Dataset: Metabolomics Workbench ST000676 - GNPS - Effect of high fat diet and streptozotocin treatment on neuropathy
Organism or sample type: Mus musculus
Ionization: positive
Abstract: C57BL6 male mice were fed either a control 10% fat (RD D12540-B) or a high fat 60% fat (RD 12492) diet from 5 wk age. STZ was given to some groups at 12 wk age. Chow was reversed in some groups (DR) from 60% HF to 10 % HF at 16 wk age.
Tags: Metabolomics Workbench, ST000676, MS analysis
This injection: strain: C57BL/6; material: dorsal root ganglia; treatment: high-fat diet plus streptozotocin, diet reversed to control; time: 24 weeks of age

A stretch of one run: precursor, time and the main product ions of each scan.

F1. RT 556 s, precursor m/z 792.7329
605.5544:2 | 606.5555:2 | 607.5571:11
651.5334:4 | 691.6519:2 | 696.5949:2
732.5646:2 | 734.5739:3 | 756.6018:1
792.7336:100

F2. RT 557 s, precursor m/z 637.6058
268.2991:41 | 269.3028:31 | 286.3102:6
287.3132:5 | 368.3894:13 | 369.3892:18
564.6042:12 | 619.5947:6 | 619.6567:100
637.6045:4

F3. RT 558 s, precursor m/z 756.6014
337.2394:64 | 339.2891:8 | 478.5296:52
696.5821:100 | 696.6425:10 | 697.4609:25
697.4941:13 | 738.6180:30 | 739.6237:23
739.6907:10

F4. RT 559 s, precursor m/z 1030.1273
466.5340:100 | 508.5322:4 | 585.5558:5
898.7368:4 | 935.5472:6 | 1012.8318:5
1012.8784:6

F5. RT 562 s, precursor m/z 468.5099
62.0624:20 | 177.1107:8 | 283.1672:4
380.3872:100 | 394.4049:9 | 450.3433:4
451.3619:7 | 451.4502:16 | 451.4638:25
451.4982:4

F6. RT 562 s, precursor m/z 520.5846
270.3162:6 | 310.3239:1 | 321.2076:2
426.4590:2 | 432.4181:4 | 443.2623:3
469.8546:2 | 503.3141:6 | 503.3731:1
520.5790:100

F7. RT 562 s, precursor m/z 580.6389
59.0634:2 | 284.2954:1 | 301.1413:23
302.1433:23 | 517.4695:1 | 534.5927:1
562.6136:1 | 562.6378:1 | 563.5654:1
580.6365:100

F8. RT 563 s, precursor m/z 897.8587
184.0718:6 | 207.9983:6 | 690.6436:5
712.6285:4 | 714.6472:7 | 792.7334:70
838.6357:16 | 872.7085:8 | 894.6890:8
897.8464:100

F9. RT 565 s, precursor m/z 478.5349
88.1130:55 | 478.5349:100

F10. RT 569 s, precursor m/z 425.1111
57.0737:5 | 88.1126:11 | 284.3333:8
300.3211:52 | 300.3395:40 | 300.3511:8
301.3278:100 | 356.3948:17

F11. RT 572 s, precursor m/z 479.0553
88.1128:100 | 89.1167:28

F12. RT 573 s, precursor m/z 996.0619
264.2680:5 | 480.5489:49 | 577.5725:5
977.8572:100 | 996.0706:45

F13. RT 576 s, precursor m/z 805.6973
59.0633:6 | 321.2101:27 | 407.3231:20
413.2695:12 | 414.2712:19 | 415.2784:15
480.5527:9 | 690.6481:84 | 745.6069:100
788.6285:6

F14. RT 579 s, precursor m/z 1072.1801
480.5503:100 | 1053.8839:4 | 1054.8981:9
1072.1807:29

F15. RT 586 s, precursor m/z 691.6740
301.1407:31 | 413.2660:100 | 691.6691:75

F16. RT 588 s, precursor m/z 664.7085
284.2928:7 | 495.2636:6 | 496.2695:18
552.3286:19 | 606.6526:73 | 608.3936:24
629.6545:7 | 646.6119:13 | 647.6642:6
664.7046:100

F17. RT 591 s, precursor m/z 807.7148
184.0695:57 | 521.4611:22 | 521.4846:22
534.4536:23 | 547.4760:100 | 553.4684:32
709.6034:36 | 772.6845:33 | 772.7731:22
790.7684:49

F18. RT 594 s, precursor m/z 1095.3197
634.6141:4 | 649.6467:5 | 668.6548:5
1060.9131:36 | 1060.9747:9 | 1076.9332:5
1076.9894:4 | 1078.9109:11 | 1078.9467:8
1095.3275:100

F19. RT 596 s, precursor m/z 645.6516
197.0812:6 | 508.5796:20 | 509.5753:1
603.6038:2 | 609.6315:1 | 627.4708:1
627.6276:2 | 627.6500:8 | 628.4892:1
645.6572:100

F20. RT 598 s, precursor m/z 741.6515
59.0645:7 | 508.5858:8 | 576.8409:11
577.8535:83 | 600.5019:6 | 659.9276:33
706.6722:6 | 741.6584:100

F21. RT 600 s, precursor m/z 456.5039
284.3229:3 | 300.3258:27 | 301.3293:100
302.3332:86 | 456.5057:58

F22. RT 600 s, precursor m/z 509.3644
256.3004:100 | 257.3037:73 | 284.3319:91
285.3356:92

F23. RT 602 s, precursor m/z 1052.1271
264.2680:3 | 508.5820:100 | 625.6307:4
632.6332:4 | 633.6346:6 | 1033.9235:50
1052.1343:90

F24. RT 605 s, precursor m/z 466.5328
284.3312:1 | 300.3249:11 | 338.3784:2
340.3940:3 | 356.3869:24 | 466.5331:100

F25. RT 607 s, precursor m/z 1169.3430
340.4008:2 | 508.5804:5 | 509.5798:2
522.6072:1 | 523.5917:2 | 534.6004:14
535.5976:11 | 1086.5415:1 | 1133.8800:1
1169.3413:100

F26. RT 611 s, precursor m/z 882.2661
577.8069:19 | 578.8151:15 | 579.8204:12
580.8303:10 | 609.8670:11 | 610.8756:8
611.8793:6 | 612.8889:5 | 877.7267:5
882.2682:100

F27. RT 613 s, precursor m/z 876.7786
576.5009:33 | 577.5092:49 | 578.5129:28
579.5192:27 | 602.5060:33 | 603.5215:33
604.5347:16 | 690.6462:18 | 691.6501:100
859.7556:28

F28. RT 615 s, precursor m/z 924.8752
534.5964:100 | 576.5067:4 | 577.5153:5
578.5196:8 | 579.5262:8 | 599.5021:9
601.5170:5 | 625.5153:8 | 627.5287:22
907.7725:17

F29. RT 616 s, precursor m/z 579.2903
301.1405:100 | 579.2892:16

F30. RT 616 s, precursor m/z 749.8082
102.1263:17 | 634.5992:10 | 648.7042:71
651.5227:12 | 662.7026:36 | 662.7321:19
690.7442:12 | 691.7476:12 | 732.7495:9
749.8154:100

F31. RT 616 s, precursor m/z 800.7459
522.5972:100 | 525.4838:5 | 526.4844:4
602.5891:5 | 620.5900:3 | 782.6555:13
800.7519:30

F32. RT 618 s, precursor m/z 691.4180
301.1411:28 | 413.2658:100 | 536.6116:7
691.4172:33

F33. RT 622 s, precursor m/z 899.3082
577.5168:100 | 578.5160:54 | 599.4983:38
600.5045:34 | 601.5219:21 | 602.5222:17
625.5264:19 | 626.5221:21 | 882.7739:24
899.3145:48

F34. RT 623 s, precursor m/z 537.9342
57.0728:4 | 284.3303:34 | 285.3336:40
535.7206:6 | 535.9048:100

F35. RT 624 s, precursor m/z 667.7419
132.1378:100 | 323.3288:12 | 351.3509:10
352.3658:14 | 536.6262:23 | 552.4937:8
607.6164:18 | 649.6251:14 | 649.6619:33
667.7399:22

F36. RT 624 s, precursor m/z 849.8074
549.4855:19 | 550.4903:33 | 551.5018:17
552.5064:31 | 575.5024:49 | 576.5063:100
577.5148:16 | 578.5219:34 | 604.5339:7
832.7476:4

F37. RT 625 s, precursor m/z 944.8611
88.1130:10 | 884.7783:1 | 884.8028:1
926.9187:1 | 941.8227:1 | 944.8514:100

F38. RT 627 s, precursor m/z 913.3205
607.8544:4 | 608.8608:33 | 609.8676:39
610.8737:32 | 611.8791:23 | 612.8848:14
613.8909:6 | 913.3206:100

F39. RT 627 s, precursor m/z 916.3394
610.8730:12 | 611.8784:70 | 612.8848:66
613.8911:36 | 614.8943:5 | 916.3380:100

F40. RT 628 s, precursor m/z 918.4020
611.9153:4 | 612.8854:31 | 613.8910:100
614.8982:33 | 615.8959:3

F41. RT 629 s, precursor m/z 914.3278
608.8614:4 | 609.8672:40 | 610.8733:44
611.8798:35 | 612.8857:20 | 613.8904:9
914.3260:100

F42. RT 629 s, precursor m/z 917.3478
611.8799:16 | 612.8839:80 | 613.8907:62
614.8956:11 | 917.3439:100

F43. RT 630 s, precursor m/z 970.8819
88.1126:38 | 184.0726:33 | 579.6275:62
580.6154:32 | 621.2853:37 | 845.5248:91
845.5530:54 | 875.5838:34 | 883.7531:100
905.6421:48

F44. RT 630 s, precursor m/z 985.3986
86.0726:1 | 88.1132:6 | 89.0738:1
184.0767:1 | 537.6119:1 | 919.2617:1
925.3079:3 | 925.3399:1 | 926.3405:1
985.4038:100

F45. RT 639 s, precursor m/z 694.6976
281.2862:3 | 282.3152:3 | 323.3303:5
337.3455:6 | 338.3784:5 | 379.3874:8
579.5322:49 | 634.6458:5 | 676.6937:18
694.7042:100

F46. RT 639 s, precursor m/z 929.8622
601.5181:29 | 602.5186:55 | 603.5353:14
604.5327:32 | 628.5355:8 | 629.5487:49
630.5521:100 | 631.5619:25 | 632.5665:53
912.8058:37

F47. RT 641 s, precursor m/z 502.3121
88.1122:9 | 203.1766:7 | 269.2242:6
291.2243:5 | 330.2874:6 | 339.2841:9
361.2736:100 | 459.2367:6 | 459.2596:6
485.3507:15

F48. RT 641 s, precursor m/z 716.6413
320.2894:6 | 339.2903:13 | 369.3497:100
575.4949:13 | 601.5100:8 | 656.6193:15
699.5216:9 | 699.5767:6 | 699.6170:6
716.6403:62

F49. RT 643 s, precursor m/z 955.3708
564.6440:100 | 565.6458:71 | 955.3666:89

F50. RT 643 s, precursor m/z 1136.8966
459.2457:5 | 500.2718:2 | 502.2890:43
652.6647:2 | 750.5381:36 | 1119.0182:21
1136.8981:100

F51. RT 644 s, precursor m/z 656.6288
309.0463:8 | 320.2900:21 | 376.3518:25
411.3388:3 | 439.3723:4 | 579.3221:2
591.3654:4 | 621.4086:4 | 639.5064:3
656.6310:100

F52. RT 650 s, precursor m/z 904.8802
575.5026:6 | 577.5187:10 | 603.5342:77
605.5493:100 | 607.5652:10 | 631.5653:13
633.5801:3 | 887.8057:5

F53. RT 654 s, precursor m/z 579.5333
253.2518:2 | 301.1412:34 | 579.5344:100

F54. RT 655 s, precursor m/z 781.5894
362.2859:5 | 389.3032:19 | 390.3109:21
392.2738:3 | 392.2997:6 | 393.2987:10
421.3275:4 | 746.6408:6 | 763.5568:7
781.5927:100

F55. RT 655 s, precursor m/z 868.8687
579.5349:43 | 580.5376:97 | 581.5402:100
590.6605:10

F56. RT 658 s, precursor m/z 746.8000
184.0721:4 | 284.2948:5 | 312.3220:1
340.3576:5 | 590.6621:2 | 605.5472:10
631.5469:1 | 729.7592:1 | 746.8073:100

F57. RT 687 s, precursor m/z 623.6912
300.3262:100 | 301.3295:82

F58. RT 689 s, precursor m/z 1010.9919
620.7057:100

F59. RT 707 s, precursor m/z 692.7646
244.2635:2 | 282.3159:2 | 301.1406:10
302.1444:7 | 310.3475:1 | 328.3574:2
413.2662:21 | 414.2695:33 | 577.5189:28
692.7620:100

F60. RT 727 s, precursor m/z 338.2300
59.0629:100 | 60.0651:15 | 60.0834:35
88.1125:6 | 149.0229:11 | 205.0876:5
255.1548:5 | 278.9488:6 | 279.1506:8
321.3176:13
